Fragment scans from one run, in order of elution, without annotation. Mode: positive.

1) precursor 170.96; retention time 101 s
Dominant, >50%: 116.93 134.94 142.99. Major, 15-50%: 53.59 105.49 106.96 110.13 115.97 117.67 130.02 132.01 133.98 136.95 152.95 156.96 157.08. Minor, 4-15%: 105.05 136.74.

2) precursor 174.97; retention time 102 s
Dominant, >50%: 156.96 174.97. Major, 15-50%: 80.18 83.55 113.86 116.93 122.95 124.98 133.98 138.95 138.96 139.95 140.96 143.48 146.57 152.96 158.97 172.97.

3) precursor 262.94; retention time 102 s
Dominant, >50%: 134.94 198.93 216.94 244.93. Major, 15-50%: 147.13 160.91 164.24 177.44 180.92 180.95 182.94 184.07 191.94 192.97 207.89 230.93 231.94 234.95.

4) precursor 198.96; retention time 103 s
Dominant, >50%: 122.95 138.95 156.97 174.97. Major, 15-50%: 64.36 104.07 116.94 120.95 132.90 138.88 140.96 141.22 142.51 156.89 158.97 160.97 175.98 176.98.

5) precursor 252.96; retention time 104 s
Dominant, >50%: 216.94 234.95. Major, 15-50%: 45.08 77.11 81.68 147.13 169.81 178.90 180.92 193.76 194.22 198.93 208.93 218.94 232.93 244.90 248.93 252.95.

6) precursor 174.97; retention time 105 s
Dominant, >50%: 120.95 138.95 156.96 174.98. Major, 15-50%: 104.95 105.95 106.97 116.93 118.92 122.95 124.98 136.94 140.95 142.99 150.98 154.95 158.97 172.96.

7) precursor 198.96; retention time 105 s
Dominant, >50%: 140.96 156.96 174.97. Major, 15-50%: 59.51 75.98 92.87 96.90 116.94 120.95 134.94 138.96 148.94 158.97 162.92 164.97 175.97 176.98 194.98.

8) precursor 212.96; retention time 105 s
Dominant, >50%: 97.96 106.96 115.97 124.98 125.47 133.98 134.48 142.98 152.95. Major, 15-50%: 88.95 107.97 116.47 128.44 165.92 168.18 172.97 174.99 184.97.

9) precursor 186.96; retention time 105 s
Dominant, >50%: 88.02 128.05 142.98 164.47 174.98. Major, 15-50%: 105.96 107.46 115.97 116.47 116.93 120.95 122.94 124.98 127.94 138.99 152.82 155.46 186.95.

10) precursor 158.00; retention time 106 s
Dominant, >50%: 115.97 124.97 142.98. Major, 15-50%: 64.45 70.56 89.10 97.96 106.96 106.99 116.93 116.97 125.97 133.98 134.94 136.00 143.49 152.95 153.95.

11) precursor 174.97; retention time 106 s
Dominant, >50%: 138.95 156.96 174.97. Major, 15-50%: 51.71 98.87 106.02 106.96 116.93 120.95 122.95 125.95 133.98 134.98 138.97 140.05 140.96 154.95 166.96.

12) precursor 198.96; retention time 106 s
Dominant, >50%: 138.95 156.96 174.98 176.97. Major, 15-50%: 46.86 76.22 93.07 96.94 116.93 120.94 122.46 132.00 136.63 157.96 158.96 165.23 175.97 192.93.

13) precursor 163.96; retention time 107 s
Dominant, >50%: 57.59 88.96 96.97 97.96 98.46 115.97 133.98 146.45. Major, 15-50%: 106.96 116.93 119.76 124.97 125.97 135.95 142.99 143.49 145.95 155.45.

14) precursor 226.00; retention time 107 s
Dominant, >50%: 120.95 138.96 156.98 184.97. Major, 15-50%: 102.52 104.97 131.98 149.91 151.93 152.95 157.97 166.96 167.92 175.00 177.92 182.01 197.94 202.97.

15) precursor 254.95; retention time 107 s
Dominant, >50%: 234.95. Major, 15-50%: 66.57 91.36 114.50 156.97 165.90 177.90 180.92 183.91 198.93 216.94 217.94 218.94 230.93 235.95 236.95 247.35 252.94.

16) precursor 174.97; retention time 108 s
Dominant, >50%: 120.95 138.95 156.97 174.97. Major, 15-50%: 89.96 91.45 110.95 116.99 118.55 120.94 122.95 124.98 125.97 142.99 152.95 158.97 170.97 172.97.

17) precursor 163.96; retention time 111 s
Dominant, >50%: 124.98 133.98. Major, 15-50%: 88.95 97.96 106.96 115.97 116.48 116.70 118.94 125.47 125.49 125.98 139.05 142.98 143.48 143.99 152.95 156.95.

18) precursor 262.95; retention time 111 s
Dominant, >50%: 157.96 164.93 166.93 196.92 215.94 218.95 226.93 234.96 235.95 246.94 255.90 262.92. Major, 15-50%: 135.05 195.93 198.93 200.92 208.92 216.91.

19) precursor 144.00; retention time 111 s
Dominant, >50%: 97.96 106.97 125.97 133.97. Major, 15-50%: 88.96 118.19 124.97 132.97 134.95 138.95 142.08. Minor, 4-15%: 82.87.

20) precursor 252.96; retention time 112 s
Dominant, >50%: 198.93 216.94 234.95. Major, 15-50%: 60.07 199.93 200.92 208.92 218.93 235.95 236.95 239.96. Minor, 4-15%: 64.14 89.71 181.89 182.93 197.88 214.43 252.96.

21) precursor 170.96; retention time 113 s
Dominant, >50%: 133.98 134.94. Major, 15-50%: 65.86 73.80 95.90 106.97 116.93 124.97 142.99 143.49 147.00 152.73 152.95 157.02. Minor, 4-15%: 128.64 135.01 152.93.

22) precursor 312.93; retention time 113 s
Dominant, >50%: 68.09 77.60 216.88 254.14 260.90 267.90 271.58 276.90 294.92 297.87 312.92. Major, 15-50%: 161.98 179.75 218.91 241.91 251.91 261.90 296.91.

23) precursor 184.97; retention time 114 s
Dominant, >50%: 115.97 116.47 133.98. Major, 15-50%: 105.99 106.97 107.47 117.97 124.97 125.48 129.01 134.48 135.98 136.95 138.96 142.33 148.95 151.99 155.46.

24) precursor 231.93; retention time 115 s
Dominant, >50%: 98.97 120.95 124.98 126.77 133.98 140.92 152.95 165.91 168.92 168.94 180.91 183.92 191.85 196.94 198.94 216.95 217.91 225.76.

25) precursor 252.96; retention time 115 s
Dominant, >50%: 216.94 234.95. Major, 15-50%: 52.53 65.33 80.77 97.97 115.06 125.48 134.67 156.65 157.55 160.12 195.90 198.93 219.41 230.93 235.94 252.95.

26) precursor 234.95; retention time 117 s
Dominant, >50%: 180.92 216.94 234.95. Major, 15-50%: 65.14 74.59 114.92 116.93 122.98 134.95 134.98 150.62 163.95 167.90 168.92 172.14 186.93 193.95 205.05.

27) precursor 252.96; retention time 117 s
Dominant, >50%: 198.93 216.93 234.95. Major, 15-50%: 65.33 160.83 180.92 181.92 191.95 199.95 200.92 203.92 208.92 212.94 217.94 235.95 236.96 237.94 252.96.

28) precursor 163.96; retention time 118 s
Dominant, >50%: 88.96 97.94 106.96 115.97 116.47 133.98 140.82 160.91. Major, 15-50%: 58.18 98.46 100.96 107.46 121.42 134.48 134.98 147.47 152.95 154.98.

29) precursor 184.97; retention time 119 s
Dominant, >50%: 133.98. Major, 15-50%: 88.96 97.96 106.97 112.33 115.97 116.47 118.94 124.98 125.98 128.94 134.48 134.98 142.99 143.48 148.95 170.97 172.97.

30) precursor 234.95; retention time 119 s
Dominant, >50%: 234.95. Major, 15-50%: 66.77 82.33 107.97 116.94 134.98 183.95 191.94 194.92 198.92 198.96 201.95 204.91 214.91 217.93 218.07 218.95 222.42.

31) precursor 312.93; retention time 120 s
Dominant, >50%: 276.91 294.91. Major, 15-50%: 50.83 121.46 220.87 225.87 227.89 236.87 256.91 258.43 258.86 258.89 262.41 273.89 276.97 278.90 279.91 312.92.

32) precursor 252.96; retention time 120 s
Dominant, >50%: 198.93 234.95. Major, 15-50%: 70.04 158.93 180.92 183.91 200.93 208.93 216.94 235.96. Minor, 4-15%: 59.47 156.98 162.63 167.92 199.91 200.88 216.86 217.86.

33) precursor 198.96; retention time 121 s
Dominant, >50%: 138.96 156.96 174.97. Major, 15-50%: 95.07 122.95 134.94 138.98 140.96 141.95 145.43 157.97 158.95 158.97 160.96 163.99 176.96 176.98 196.94.

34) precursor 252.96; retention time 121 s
Dominant, >50%: 198.93 216.94 234.95. Major, 15-50%: 53.12 127.36 136.93 153.51 154.96 155.93 194.44 210.74 222.93 230.92 234.98 235.95 236.87 236.95 252.95.

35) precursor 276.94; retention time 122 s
Dominant, >50%: 134.94 152.95 180.95 194.90 198.93 198.97 210.93 217.45 228.87 231.92 234.95 245.05 249.45. Major, 15-50%: 168.93 180.91 189.81 212.92 254.92.

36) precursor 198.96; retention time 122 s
Dominant, >50%: 122.95 138.96 140.96 156.96 158.97 174.97. Major, 15-50%: 67.62 92.51 101.95 107.88 120.96 122.78 140.94 148.98 152.12 156.93 156.99 188.97.

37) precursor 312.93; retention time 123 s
Dominant, >50%: 276.91 294.93. Major, 15-50%: 141.09 150.71 160.94 191.94 207.13 237.86 256.89 258.89 259.89 271.43 277.90 286.94 295.04 295.91 296.92 297.91.

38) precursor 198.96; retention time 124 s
Dominant, >50%: 116.98 138.95 140.96 156.96 174.99 176.98. Major, 15-50%: 74.00 93.82 97.93 106.97 116.93 120.95 124.05 124.36 146.95 150.96 158.97 160.25.

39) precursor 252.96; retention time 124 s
Dominant, >50%: 198.93 216.94 234.95. Major, 15-50%: 105.32 107.45 113.97 138.97 165.97 167.85 168.93 180.92 183.95 200.93 208.92 230.93 235.95 236.95 252.96.

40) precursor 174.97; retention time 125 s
Dominant, >50%: 133.98 156.96 174.97. Major, 15-50%: 90.09 93.38 97.96 98.46 118.52 120.94 120.96 122.95 134.94 136.94 138.95 140.96 143.98 158.97 163.97.

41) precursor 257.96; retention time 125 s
Dominant, >50%: 105.06 124.98 181.92 182.99 204.83 234.94. Major, 15-50%: 84.18 166.94 176.93 179.99 200.91 212.91 216.93 218.93 227.30 236.95 237.54 252.95.

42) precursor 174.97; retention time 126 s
Dominant, >50%: 138.95 154.96 156.96 174.97. Major, 15-50%: 72.40 91.28 97.96 98.97 115.97 116.47 116.97 120.95 127.95 133.98 134.94 140.96 142.98 158.97.

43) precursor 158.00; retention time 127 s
Dominant, >50%: 97.96 116.93 133.98 142.99. Major, 15-50%: 70.89 79.76 105.96 107.46 107.96 115.97 125.48 125.98 127.01 134.48 134.97 135.97 143.98 144.98.

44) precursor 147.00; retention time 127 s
Dominant, >50%: 67.63 97.97 106.96 115.97 124.97. Major, 15-50%: 71.10 80.70 97.99 98.29 116.47 116.93 117.91 125.48 133.06 136.95 139.94 140.95 142.98.

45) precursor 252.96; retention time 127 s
Dominant, >50%: 234.95. Major, 15-50%: 198.93 199.42 200.93 208.93 216.94 252.96. Minor, 4-15%: 49.10 103.35 120.95 160.91 174.98 193.10 194.91 204.03 207.68 216.54 239.91.

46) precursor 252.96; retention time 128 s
Dominant, >50%: 198.93 216.94 234.95 235.95. Major, 15-50%: 78.17 134.55 157.92 166.93 168.93 177.92 180.92 191.94 200.96 212.92 218.93 230.41 243.92 252.96.

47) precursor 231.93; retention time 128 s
Dominant, >50%: 106.97 120.97 140.97 160.91 167.92 194.91 198.93 208.92. Major, 15-50%: 106.21 140.99 158.93 168.92 200.92 204.91 204.94 214.96 216.94 224.95.

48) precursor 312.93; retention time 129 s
Dominant, >50%: 258.90 276.91 294.91. Major, 15-50%: 75.60 112.07 146.17 174.90 191.94 230.93 258.94 261.12 263.90 274.88 278.92 279.89 294.87 296.92 312.92.

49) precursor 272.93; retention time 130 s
Dominant, >50%: 66.47 167.92 198.93 207.92 233.93 234.95 269.92. Major, 15-50%: 97.98 131.01 158.93 186.93 194.91 212.93 218.94 236.92 240.43 247.08 253.93.

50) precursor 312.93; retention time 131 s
Dominant, >50%: 276.91. Major, 15-50%: 112.92 142.98 174.99 200.16 205.91 245.90 251.91 254.87 263.87 267.39 269.92 277.91 278.90 294.91 295.94 296.94 312.93.

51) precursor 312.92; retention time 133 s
Dominant, >50%: 294.92. Major, 15-50%: 142.58 182.98 195.91 209.78 227.57 235.88 245.91 251.93 258.39 258.90 270.43 270.89 275.42 276.91 278.90 288.90 296.92.

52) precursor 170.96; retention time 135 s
Dominant, >50%: 116.93 134.94 152.95. Major, 15-50%: 69.15 85.81 105.04 115.97 124.97 126.92 135.94 138.95 148.95 153.96. Minor, 4-15%: 135.30 167.58.

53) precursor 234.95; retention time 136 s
Dominant, >50%: 120.96 198.93 234.95. Major, 15-50%: 132.92 139.21 142.99 148.95 171.04 176.94 179.00 180.93 182.90 186.94 193.96 200.92 208.94 216.47 216.97.

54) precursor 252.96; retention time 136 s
Dominant, >50%: 198.93 234.95. Major, 15-50%: 61.54 94.05 146.95 167.92 174.99 203.46 216.93 230.94 235.95 236.95 237.94 248.93 252.96. Minor, 4-15%: 87.71 97.99 238.92.

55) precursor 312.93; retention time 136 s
Dominant, >50%: 294.92. Major, 15-50%: 55.43 91.05 163.41 174.92 181.30 224.89 238.91 252.99 258.90 261.93 263.92 264.91 268.40 273.90 276.84 296.92 300.90.

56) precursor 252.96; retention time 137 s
Dominant, >50%: 198.93 216.94 234.95 252.96. Major, 15-50%: 80.33 92.50 123.33 130.97 138.32 150.99 165.92 174.99 178.92 197.94 200.18 204.95 217.94 236.94.

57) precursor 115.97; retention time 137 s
Dominant, >50%: 97.99.

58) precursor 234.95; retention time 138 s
Dominant, >50%: 120.95 168.93 180.92 216.94 234.95. Major, 15-50%: 63.77 148.95 158.92 162.92 182.92 185.92 186.94 186.96 198.93 200.93 204.95 218.97 232.96.

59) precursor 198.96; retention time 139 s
Dominant, >50%: 156.96 174.97. Major, 15-50%: 79.12 88.46 116.93 120.95 122.95 138.95 140.96 158.97 169.02 170.96 175.97 176.98 192.98. Minor, 4-15%: 77.45 123.95 180.95.

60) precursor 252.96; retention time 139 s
Dominant, >50%: 234.95. Major, 15-50%: 149.91 166.92 180.92 185.07 185.92 198.93 199.93 200.90 200.93 208.92 216.94 235.95 236.95. Minor, 4-15%: 50.33 68.99 142.93 221.92.

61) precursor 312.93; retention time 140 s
Dominant, >50%: 276.91 294.91. Major, 15-50%: 62.83 142.37 205.25 255.06 258.90 259.42 269.89 269.93 274.89 277.90 278.90 283.90 286.90 289.91 294.95 313.20.

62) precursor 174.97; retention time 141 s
Dominant, >50%: 138.95 156.96 174.98. Major, 15-50%: 70.74 120.96 122.95 134.48 134.94 140.96 152.96 158.97. Minor, 4-15%: 63.32 107.46 124.98 129.73 135.99 142.98 164.45.

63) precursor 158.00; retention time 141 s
Dominant, >50%: 97.96 133.98 142.98. Major, 15-50%: 88.96 89.45 98.05 98.96 106.96 107.46 111.96 115.97 116.93 124.98 134.48 136.93 143.98 152.95 155.97.

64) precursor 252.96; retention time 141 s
Dominant, >50%: 198.93 216.94 234.95 252.95. Major, 15-50%: 103.34 125.93 135.29 156.98 159.05 168.92 173.93 174.98 181.91 182.94 214.92 221.93 235.95 236.95.

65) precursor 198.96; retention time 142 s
Dominant, >50%: 156.96 174.97. Major, 15-50%: 48.03 90.34 98.27 98.35 106.99 120.95 122.95 132.92 138.95 139.95 140.96 141.96 150.96 162.41 176.97 178.92.

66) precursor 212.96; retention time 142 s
Dominant, >50%: 97.96 115.97 124.97 133.98. Major, 15-50%: 106.96 106.98 107.96 116.98 125.47 125.97 143.98 146.95 156.97 166.02 166.96 172.97 184.96 194.91.

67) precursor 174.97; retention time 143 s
Dominant, >50%: 138.96 156.96 174.97. Major, 15-50%: 88.95 105.99 106.97 115.96 130.47 133.98 139.95 143.00 143.94 145.95 157.98 158.97 163.97 166.96 175.03.

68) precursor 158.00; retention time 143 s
Dominant, >50%: 115.97 124.98 133.98 134.94. Major, 15-50%: 53.56 57.18 88.95 106.96 119.95 120.94 125.98 133.92 134.98 137.97 142.99 143.48 147.95 152.96.

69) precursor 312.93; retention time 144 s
Dominant, >50%: 276.90 312.93. Major, 15-50%: 45.94 121.29 159.06 173.22 192.93 230.94 245.90 258.90 260.93 264.91 278.89 294.91 295.91 301.40 307.88 308.92.

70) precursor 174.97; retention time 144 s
Dominant, >50%: 133.98 138.95 156.96 174.97. Major, 15-50%: 53.84 59.35 68.45 97.96 117.00 120.95 124.98 129.45 134.98 139.00 140.95 148.96 158.96 172.96.

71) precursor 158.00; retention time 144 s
Dominant, >50%: 106.97 124.98 133.98 138.95. Major, 15-50%: 86.44 88.95 90.13 97.95 107.96 115.97 116.98 134.94 134.96 136.93 142.98 143.48 143.99 152.94.

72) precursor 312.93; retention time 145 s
Dominant, >50%: 258.90 276.93 294.92. Major, 15-50%: 75.58 97.86 103.19 162.94 180.49 206.89 234.89 260.90 276.90 277.90 286.91 291.38 295.92 298.72 312.93.

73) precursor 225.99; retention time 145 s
Dominant, >50%: 156.97 174.99. Major, 15-50%: 69.84 104.96 105.61 116.94 120.93 120.95 126.99 138.96 154.43 166.95 168.94 184.88 184.97 200.94 209.93 212.95.

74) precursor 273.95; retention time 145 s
Dominant, >50%: 134.94 158.93 180.95 206.93 212.92 216.94 234.95. Major, 15-50%: 51.93 61.36 77.87 116.93 120.95 127.92 167.49 179.11 198.93 232.93 251.92.

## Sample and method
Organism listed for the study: Actinomyces
Acquired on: maXis
Dataset: ICBG Stuffs Upload
